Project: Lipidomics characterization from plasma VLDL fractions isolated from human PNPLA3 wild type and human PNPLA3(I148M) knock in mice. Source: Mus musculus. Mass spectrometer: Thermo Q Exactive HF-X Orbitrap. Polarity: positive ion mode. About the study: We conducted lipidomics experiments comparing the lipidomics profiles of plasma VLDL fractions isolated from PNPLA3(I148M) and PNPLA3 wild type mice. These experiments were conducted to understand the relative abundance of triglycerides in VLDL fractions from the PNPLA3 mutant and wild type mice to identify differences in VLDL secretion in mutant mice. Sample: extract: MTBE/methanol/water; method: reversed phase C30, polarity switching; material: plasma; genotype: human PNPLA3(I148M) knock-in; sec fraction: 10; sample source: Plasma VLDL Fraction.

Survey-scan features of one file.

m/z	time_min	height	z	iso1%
954.8483	21.75	2.2e5	-	-
207.1493	21.75	1.7e5	-	-
278.1602	21.75	1.6e5	-	-
227.1002	21.77	3.9e5	-	-
265.2022	21.77	1.9e5	-	-
356.2854	21.77	1.9e5	-	-
204.1238	21.77	1.6e5	-	-
593.5688	21.77	1.5e5	-	-
313.1982	21.77	1.3e5	-	-
257.1607	21.78	2.1e5	-	-
686.4396	21.78	1.9e5	-	-
272.1856	21.78	1.8e5	-	-
231.1200	21.80	2.4e5	-	-
265.2386	21.80	1.9e5	-	-
278.2690	21.80	1.6e5	-	-
453.3980	21.80	1.5e5	-	-
263.0815	21.80	1.5e5	-	-
304.1211	21.80	1.4e5	-	-
378.3209	21.80	1.4e5	-	-
605.5998	21.80	1.3e5	-	-
549.5377	21.81	2.5e5	-	-
248.1242	21.81	2.3e5	-	-
452.3582	21.81	2.1e5	-	-
294.9390	21.81	1.7e5	-	-
209.1649	21.81	1.6e5	-	-
969.8903	21.81	1.4e5	-	-
229.1992	21.82	3.5e5	-	-
390.2979	21.82	2.9e5	-	-
365.1360	21.82	2.7e5	-	-
421.3519	21.82	2.6e5	-	-
415.3031	21.82	2.5e5	-	-
600.4686	21.82	2.4e5	-	-
365.1923	21.82	2.1e5	-	-
740.7024	21.82	2.1e5	-	-
916.8334	21.82	2.0e5	-	-
235.1303	21.82	2.0e5	-	-
469.3933	21.82	1.9e5	-	-
676.6613	21.82	1.9e5	-	-
301.1262	21.82	1.6e5	-	-
584.4742	21.82	1.5e5	-	-
494.4770	21.82	1.5e5	-	-
341.1934	21.82	1.4e5	-	-
368.3158	21.82	1.3e5	-	-
211.1692	21.82	1.3e5	-	-
739.5741	21.84	3.9e5	1	41
309.2035	21.84	1.7e5	-	-
241.0696	21.84	1.5e5	-	-
769.6929	21.85	1.9e5	-	-
251.1253	21.85	1.7e5	-	-
327.1778	21.85	1.4e5	-	-
765.7202	21.87	1.9e5	-	-
321.2644	21.87	1.9e5	-	-
731.7213	21.87	1.7e5	-	-
453.3253	21.87	1.5e5	-	-
267.1435	21.87	1.4e5	-	-
331.2092	21.88	1.7e5	-	-
240.1454	21.88	1.4e5	-	-
864.8021	21.90	3.6e5	1	53
675.6587	21.90	3.3e5	-	-
476.3070	21.90	1.4e5	-	-
547.2887	21.90	1.4e5	-	-
944.8655	21.91	3.7e5	1	55
674.7004	21.91	1.6e5	-	-
248.1121	21.91	1.6e5	-	-
264.1811	21.91	1.3e5	-	-
283.2244	21.93	3.0e5	-	-
267.1567	21.93	2.2e5	-	-
649.6309	21.93	1.5e5	-	-
277.2021	21.93	1.5e5	-	-
733.7245	21.93	1.5e5	-	-
1007.8640	21.94	3.6e5	-	-
1154.1544	21.94	1.4e5	-	-
242.1863	21.94	1.3e5	-	-
668.6182	21.96	1.9e5	-	-
311.1828	21.96	1.7e5	-	-
281.1601	21.96	1.5e5	-	-
838.7867	21.97	1.6e5	-	-
361.0335	21.97	1.2e5	-	-
278.1601	21.99	1.4e5	-	-
369.3504	22.00	2.5e5	-	-
834.7916	22.00	2.0e5	-	-
677.6626	22.00	2.0e5	-	-
408.3324	22.00	1.7e5	-	-
381.3404	22.00	1.4e5	-	-
601.6037	22.00	1.2e5	-	-
717.7247	22.01	3.6e5	-	-
535.5026	22.01	2.2e5	-	-
268.1399	22.01	1.8e5	-	-
686.4399	22.01	1.6e5	-	-
373.1833	22.01	1.5e5	-	-
279.1441	22.01	1.5e5	-	-
392.2878	22.01	1.4e5	-	-
750.7533	22.01	1.4e5	-	-
232.1122	22.03	3.9e5	-	-
406.2931	22.03	2.0e5	-	-
329.0051	22.03	2.0e5	-	-
211.0965	22.03	1.8e5	-	-
621.5999	22.03	1.7e5	-	-
549.4820	22.03	1.6e5	-	-
332.1490	22.04	1.8e5	-	-
909.7892	22.06	2.5e5	-	-
295.2128	22.06	1.8e5	-	-
420.3319	22.06	1.8e5	-	-
281.1597	22.06	1.8e5	-	-
297.1672	22.06	1.7e5	-	-
453.3985	22.06	1.6e5	-	-
229.1049	22.06	1.5e5	-	-
230.1752	22.06	1.3e5	-	-
299.1097	22.07	3.9e5	-	-
350.2981	22.07	3.5e5	-	-
235.1302	22.07	1.8e5	-	-
341.1569	22.07	1.7e5	-	-
605.6002	22.07	1.3e5	-	-
928.8346	22.09	1.9e5	-	-
262.0504	22.09	1.8e5	-	-
661.6632	22.09	1.4e5	-	-
310.1122	22.09	1.3e5	-	-
475.3937	22.10	2.0e5	-	-
876.7591	22.10	1.5e5	-	-
883.7743	22.12	1.9e5	-	-
663.6419	22.12	1.6e5	-	-
313.1619	22.13	2.2e5	-	-
263.0816	22.13	1.8e5	-	-
466.3767	22.13	1.6e5	-	-
750.7530	22.13	1.4e5	-	-
325.1616	22.16	2.1e5	-	-
740.7025	22.16	2.0e5	-	-
385.2926	22.16	1.9e5	-	-
217.1198	22.16	1.5e5	-	-
969.8907	22.16	1.5e5	-	-
357.1522	22.16	1.3e5	-	-
646.6695	22.17	2.2e5	-	-
577.5689	22.17	1.9e5	-	-
212.1758	22.17	1.8e5	-	-
335.9782	22.19	2.0e5	-	-
746.7588	22.19	1.9e5	-	-
453.3255	22.19	1.9e5	-	-
311.1447	22.19	1.4e5	-	-
731.7212	22.20	2.2e5	-	-
518.2600	22.20	1.7e5	-	-
1154.1541	22.20	1.6e5	-	-
969.9993	22.20	1.4e5	-	-
222.1348	22.20	1.3e5	-	-
770.6896	22.22	3.1e5	-	-
483.2721	22.22	2.0e5	-	-
425.2873	22.22	1.6e5	-	-
241.2023	22.22	1.6e5	-	-
829.8482	22.22	1.5e5	-	-
265.0034	22.22	1.4e5	-	-
787.6885	22.23	1.9e5	-	-
268.1398	22.23	1.7e5	-	-
785.8223	22.23	1.5e5	-	-
1077.1625	22.23	1.4e5	-	-
255.1450	22.25	1.7e5	-	-
751.6330	22.26	2.2e5	-	-
278.1600	22.26	1.5e5	-	-
251.1252	22.26	1.3e5	-	-
325.2600	22.26	1.2e5	-	-
673.6973	22.28	3.4e5	-	-
210.0986	22.28	1.5e5	-	-
309.1536	22.28	1.3e5	-	-
718.7276	22.29	2.1e5	-	-
266.1965	22.29	1.9e5	-	-
1068.0791	22.29	1.5e5	-	-
677.6624	22.29	1.5e5	-	-
258.1562	22.29	1.4e5	-	-
814.7151	22.31	2.3e5	-	-
757.6931	22.31	1.8e5	-	-
384.3472	22.31	1.8e5	-	-
343.2455	22.31	1.7e5	-	-
261.1961	22.31	1.6e5	-	-
293.1970	22.31	1.3e5	-	-
859.7617	22.32	2.1e5	-	-
1100.0918	22.32	1.4e5	-	-
1028.0112	22.32	1.4e5	-	-
263.1866	22.32	1.4e5	-	-
430.3643	22.33	2.3e5	-	-
213.1710	22.33	1.7e5	-	-
892.8335	22.33	1.5e5	-	-
420.3318	22.33	1.4e5	-	-
244.1656	22.35	3.4e5	-	-
369.3509	22.35	3.3e5	-	-
309.1306	22.35	2.1e5	-	-
320.2559	22.35	2.0e5	-	-
288.1301	22.35	1.9e5	-	-
1071.9399	22.35	1.8e5	-	-
801.8182	22.35	1.8e5	-	-
222.1714	22.35	1.7e5	-	-
421.3647	22.35	1.5e5	-	-
240.1529	22.35	1.1e5	-	-
551.2410	22.36	3.1e5	-	-
911.7759	22.36	2.3e5	-	-
791.6899	22.36	2.0e5	-	-
547.2890	22.36	1.8e5	-	-
888.8385	22.38	2.2e5	-	-
452.3583	22.38	2.1e5	-	-
730.6592	22.38	2.0e5	-	-
549.4818	22.38	1.9e5	-	-
341.1569	22.38	1.7e5	-	-
615.6190	22.38	1.7e5	-	-
